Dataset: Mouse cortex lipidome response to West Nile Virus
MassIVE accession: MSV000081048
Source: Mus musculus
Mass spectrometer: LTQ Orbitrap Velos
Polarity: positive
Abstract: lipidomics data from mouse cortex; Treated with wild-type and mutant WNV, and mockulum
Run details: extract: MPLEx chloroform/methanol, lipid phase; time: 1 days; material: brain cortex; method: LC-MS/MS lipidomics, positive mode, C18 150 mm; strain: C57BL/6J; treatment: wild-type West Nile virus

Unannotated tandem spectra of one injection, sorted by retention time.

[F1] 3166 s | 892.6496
<pre>
mz: 564.2615 | relInt: 7
mz: 651.5802 | relInt: 5
mz: 707.4529 | relInt: 16
mz: 708.7355 | relInt: 8
mz: 709.4681 | relInt: 100
mz: 710.5869 | relInt: 8
mz: 794.6078 | relInt: 5
mz: 805.4891 | relInt: 3
mz: 807.6674 | relInt: 5
mz: 810.5896 | relInt: 4
mz: 833.3629 | relInt: 67
mz: 834.3961 | relInt: 9
mz: 874.7955 | relInt: 5
</pre>

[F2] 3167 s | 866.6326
<pre>
mz: 430.2232 | relInt: 13
mz: 506.4812 | relInt: 9
mz: 648.4501 | relInt: 34
mz: 681.7291 | relInt: 28
mz: 683.4686 | relInt: 26
mz: 712.4717 | relInt: 9
mz: 725.6451 | relInt: 100
mz: 736.1305 | relInt: 11
mz: 784.6909 | relInt: 57
mz: 806.5886 | relInt: 15
mz: 807.5933 | relInt: 25
mz: 809.6313 | relInt: 11
mz: 834.6366 | relInt: 12
mz: 848.7336 | relInt: 14
</pre>

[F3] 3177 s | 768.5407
<pre>
mz: 502.3012 | relInt: 5
mz: 504.2493 | relInt: 4
mz: 585.5776 | relInt: 17
mz: 588.5535 | relInt: 4
mz: 625.4636 | relInt: 10
mz: 626.6011 | relInt: 5
mz: 627.5195 | relInt: 48
mz: 628.2952 | relInt: 10
mz: 709.5367 | relInt: 100
mz: 710.6864 | relInt: 4
mz: 750.8505 | relInt: 4
</pre>

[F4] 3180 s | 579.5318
<pre>
mz: 122.9966 | relInt: 2
mz: 137.0511 | relInt: 8
mz: 151.0318 | relInt: 9
mz: 221.1812 | relInt: 6
mz: 239.2127 | relInt: 21
mz: 240.2024 | relInt: 6
mz: 249.3008 | relInt: 6
mz: 267.2303 | relInt: 16
mz: 268.2348 | relInt: 2
mz: 297.3425 | relInt: 4
mz: 325.0760 | relInt: 9
mz: 432.6817 | relInt: 3
mz: 561.5320 | relInt: 11
mz: 579.5239 | relInt: 100
</pre>

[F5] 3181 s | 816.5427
<pre>
mz: 183.9894 | relInt: 35
mz: 550.4712 | relInt: 4
mz: 675.6310 | relInt: 100
mz: 718.6176 | relInt: 6
mz: 757.5717 | relInt: 15
</pre>

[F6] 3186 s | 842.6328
<pre>
mz: 211.1785 | relInt: 11
mz: 605.6452 | relInt: 11
mz: 635.5295 | relInt: 13
mz: 656.6211 | relInt: 14
mz: 657.5662 | relInt: 100
mz: 675.7875 | relInt: 6
mz: 701.5349 | relInt: 27
mz: 744.7263 | relInt: 13
mz: 753.7068 | relInt: 15
mz: 755.5291 | relInt: 10
mz: 783.8184 | relInt: 18
mz: 785.8307 | relInt: 6
mz: 824.7677 | relInt: 19
mz: 825.8221 | relInt: 12
</pre>

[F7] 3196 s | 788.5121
<pre>
mz: 647.5299 | relInt: 82
mz: 651.7429 | relInt: 4
mz: 665.6115 | relInt: 5
mz: 690.7106 | relInt: 5
mz: 729.5195 | relInt: 12
mz: 745.5691 | relInt: 100
</pre>

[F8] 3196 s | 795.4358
<pre>
mz: 185.0960 | relInt: 9
mz: 264.2780 | relInt: 5
mz: 413.3641 | relInt: 7
mz: 453.1247 | relInt: 4
mz: 613.6102 | relInt: 9
mz: 614.5112 | relInt: 8
mz: 615.6481 | relInt: 100
mz: 617.7863 | relInt: 10
mz: 633.7520 | relInt: 27
mz: 654.5829 | relInt: 13
mz: 697.7631 | relInt: 5
mz: 736.4836 | relInt: 10
mz: 777.4915 | relInt: 5
mz: 795.4432 | relInt: 23
</pre>

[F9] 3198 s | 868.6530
<pre>
mz: 258.0586 | relInt: 21
mz: 311.1359 | relInt: 25
mz: 383.3405 | relInt: 24
mz: 478.4275 | relInt: 22
mz: 492.1751 | relInt: 22
mz: 586.2899 | relInt: 29
mz: 661.7598 | relInt: 32
mz: 683.4393 | relInt: 34
mz: 727.7054 | relInt: 100
mz: 770.5630 | relInt: 80
mz: 781.6034 | relInt: 43
mz: 808.5906 | relInt: 41
mz: 809.5585 | relInt: 30
mz: 850.6278 | relInt: 27
</pre>

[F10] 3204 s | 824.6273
<pre>
mz: 288.2717 | relInt: 19
mz: 379.8181 | relInt: 17
mz: 386.4766 | relInt: 44
mz: 500.3716 | relInt: 19
mz: 540.2714 | relInt: 64
mz: 553.3781 | relInt: 29
mz: 564.4838 | relInt: 55
mz: 599.6049 | relInt: 29
mz: 636.4380 | relInt: 37
mz: 644.6394 | relInt: 41
mz: 648.5491 | relInt: 47
mz: 683.6570 | relInt: 26
mz: 701.7253 | relInt: 41
mz: 806.7402 | relInt: 100
</pre>

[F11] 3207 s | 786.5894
<pre>
mz: 184.0183 | relInt: 100
mz: 185.0661 | relInt: 44
mz: 186.2116 | relInt: 26
mz: 370.3029 | relInt: 14
mz: 439.2349 | relInt: 20
mz: 503.1412 | relInt: 40
mz: 504.2973 | relInt: 25
mz: 601.4532 | relInt: 14
mz: 645.5801 | relInt: 26
mz: 649.6471 | relInt: 20
mz: 663.6259 | relInt: 13
mz: 743.5298 | relInt: 70
mz: 751.7990 | relInt: 15
mz: 768.6267 | relInt: 25
</pre>

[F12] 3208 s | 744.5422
<pre>
mz: 183.9827 | relInt: 13
mz: 601.6149 | relInt: 9
mz: 602.5516 | relInt: 16
mz: 603.5946 | relInt: 100
</pre>

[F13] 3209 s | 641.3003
<pre>
mz: 255.2679 | relInt: 6
mz: 267.2716 | relInt: 71
mz: 283.2675 | relInt: 38
mz: 311.2696 | relInt: 5
mz: 339.9666 | relInt: 20
mz: 341.3780 | relInt: 22
mz: 355.3381 | relInt: 11
mz: 434.6701 | relInt: 3
mz: 575.5910 | relInt: 3
mz: 577.5881 | relInt: 5
mz: 578.6578 | relInt: 4
mz: 622.8749 | relInt: 14
mz: 624.2838 | relInt: 100
</pre>

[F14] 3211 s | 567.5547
<pre>
mz: 285.2452 | relInt: 10
mz: 298.1517 | relInt: 5
mz: 313.3626 | relInt: 5
mz: 339.4159 | relInt: 6
mz: 509.4655 | relInt: 100
mz: 549.5230 | relInt: 16
</pre>

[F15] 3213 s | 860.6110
<pre>
mz: 184.0163 | relInt: 100
mz: 184.8476 | relInt: 4
mz: 546.3556 | relInt: 3
mz: 653.7870 | relInt: 13
mz: 675.6011 | relInt: 20
mz: 762.6104 | relInt: 7
mz: 772.4938 | relInt: 7
mz: 773.5612 | relInt: 10
mz: 800.7284 | relInt: 13
mz: 842.8105 | relInt: 3
</pre>

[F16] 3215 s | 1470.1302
<pre>
mz: 734.6632 | relInt: 73
mz: 735.5808 | relInt: 100
mz: 736.5238 | relInt: 39
mz: 737.4978 | relInt: 3
mz: 748.5970 | relInt: 11
mz: 749.5992 | relInt: 15
mz: 750.5967 | relInt: 7
mz: 917.5969 | relInt: 4
mz: 918.6478 | relInt: 6
mz: 919.6552 | relInt: 3
mz: 1410.1187 | relInt: 4
mz: 1411.1974 | relInt: 3
</pre>

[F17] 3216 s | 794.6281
<pre>
mz: 183.9877 | relInt: 29
mz: 185.1726 | relInt: 8
mz: 434.3385 | relInt: 28
mz: 522.1391 | relInt: 8
mz: 583.8749 | relInt: 10
mz: 611.6938 | relInt: 16
mz: 614.6744 | relInt: 15
mz: 625.6042 | relInt: 8
mz: 632.5813 | relInt: 11
mz: 651.6561 | relInt: 12
mz: 652.8912 | relInt: 41
mz: 653.6389 | relInt: 83
mz: 735.5844 | relInt: 100
mz: 776.6794 | relInt: 21
</pre>

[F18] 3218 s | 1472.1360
<pre>
mz: 124.9997 | relInt: 4
mz: 184.0731 | relInt: 100
mz: 185.0768 | relInt: 21
mz: 186.0775 | relInt: 10
</pre>

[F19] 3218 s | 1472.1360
<pre>
mz: 734.5714 | relInt: 20
mz: 735.6045 | relInt: 55
mz: 736.6241 | relInt: 100
mz: 737.5685 | relInt: 61
mz: 738.5495 | relInt: 22
mz: 748.9646 | relInt: 3
mz: 749.8574 | relInt: 11
mz: 750.6312 | relInt: 7
mz: 751.5243 | relInt: 6
mz: 918.7839 | relInt: 4
mz: 919.6383 | relInt: 9
mz: 920.7434 | relInt: 11
mz: 1413.1989 | relInt: 6
</pre>

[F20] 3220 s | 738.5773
<pre>
mz: 124.9997 | relInt: 7
mz: 184.0730 | relInt: 100
mz: 185.0767 | relInt: 40
mz: 186.0774 | relInt: 42
mz: 187.0808 | relInt: 9
</pre>

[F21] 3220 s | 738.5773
<pre>
mz: 183.9997 | relInt: 100
mz: 185.0978 | relInt: 44
mz: 186.0305 | relInt: 40
mz: 187.0169 | relInt: 15
mz: 188.0377 | relInt: 3
</pre>

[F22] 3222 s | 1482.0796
<pre>
mz: 734.6228 | relInt: 100
mz: 735.6871 | relInt: 8
mz: 736.4491 | relInt: 6
mz: 746.7682 | relInt: 18
mz: 747.6826 | relInt: 19
mz: 748.6505 | relInt: 15
mz: 750.3626 | relInt: 6
mz: 918.7253 | relInt: 7
mz: 930.5509 | relInt: 4
mz: 985.7712 | relInt: 4
mz: 1113.7964 | relInt: 20
mz: 1114.5323 | relInt: 4
mz: 1468.2830 | relInt: 3
mz: 1469.2347 | relInt: 5
</pre>

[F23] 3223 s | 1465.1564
<pre>
mz: 427.1613 | relInt: 3
mz: 731.6633 | relInt: 37
mz: 734.6473 | relInt: 31
mz: 748.4666 | relInt: 4
mz: 816.6318 | relInt: 9
mz: 917.6219 | relInt: 100
mz: 1241.9821 | relInt: 4
</pre>

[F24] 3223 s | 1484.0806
<pre>
mz: 642.3578 | relInt: 5
mz: 734.6222 | relInt: 55
mz: 735.6497 | relInt: 100
mz: 736.6067 | relInt: 39
mz: 748.5417 | relInt: 3
mz: 750.7616 | relInt: 13
mz: 753.5974 | relInt: 6
mz: 763.5538 | relInt: 6
mz: 1424.1875 | relInt: 6
</pre>

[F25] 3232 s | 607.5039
<pre>
mz: 170.1583 | relInt: 8
mz: 211.0946 | relInt: 8
mz: 223.1260 | relInt: 10
mz: 279.3467 | relInt: 100
mz: 281.1553 | relInt: 15
mz: 309.2207 | relInt: 9
mz: 311.2411 | relInt: 6
mz: 321.2796 | relInt: 6
mz: 357.4154 | relInt: 6
mz: 405.4789 | relInt: 11
mz: 427.3897 | relInt: 11
mz: 479.6692 | relInt: 9
mz: 509.5600 | relInt: 6
mz: 589.5478 | relInt: 14
</pre>

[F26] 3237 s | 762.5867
<pre>
mz: 183.9758 | relInt: 100
mz: 185.0128 | relInt: 28
mz: 186.0498 | relInt: 11
</pre>

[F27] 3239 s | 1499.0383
<pre>
mz: 731.4413 | relInt: 18
mz: 734.6639 | relInt: 27
mz: 735.7173 | relInt: 68
mz: 736.5818 | relInt: 100
mz: 737.5917 | relInt: 77
mz: 738.6962 | relInt: 19
mz: 749.5282 | relInt: 43
mz: 750.6840 | relInt: 43
mz: 761.5963 | relInt: 63
mz: 762.5951 | relInt: 83
mz: 763.6174 | relInt: 56
mz: 764.5423 | relInt: 26
mz: 768.5890 | relInt: 35
mz: 951.7543 | relInt: 17
</pre>

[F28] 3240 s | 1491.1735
<pre>
mz: 731.6398 | relInt: 58
mz: 732.6123 | relInt: 11
mz: 745.6821 | relInt: 3
mz: 760.6144 | relInt: 81
mz: 761.5857 | relInt: 17
mz: 774.6084 | relInt: 9
mz: 943.6509 | relInt: 100
mz: 944.6205 | relInt: 25
</pre>

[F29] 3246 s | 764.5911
<pre>
mz: 124.9996 | relInt: 4
mz: 184.0730 | relInt: 100
mz: 185.0767 | relInt: 41
mz: 186.0774 | relInt: 44
mz: 187.0809 | relInt: 9
</pre>

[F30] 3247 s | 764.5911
<pre>
mz: 183.9817 | relInt: 100
mz: 185.0362 | relInt: 36
mz: 185.9773 | relInt: 45
mz: 187.0388 | relInt: 9
mz: 506.3259 | relInt: 5
mz: 623.5530 | relInt: 23
mz: 624.6154 | relInt: 5
mz: 721.5208 | relInt: 13
</pre>
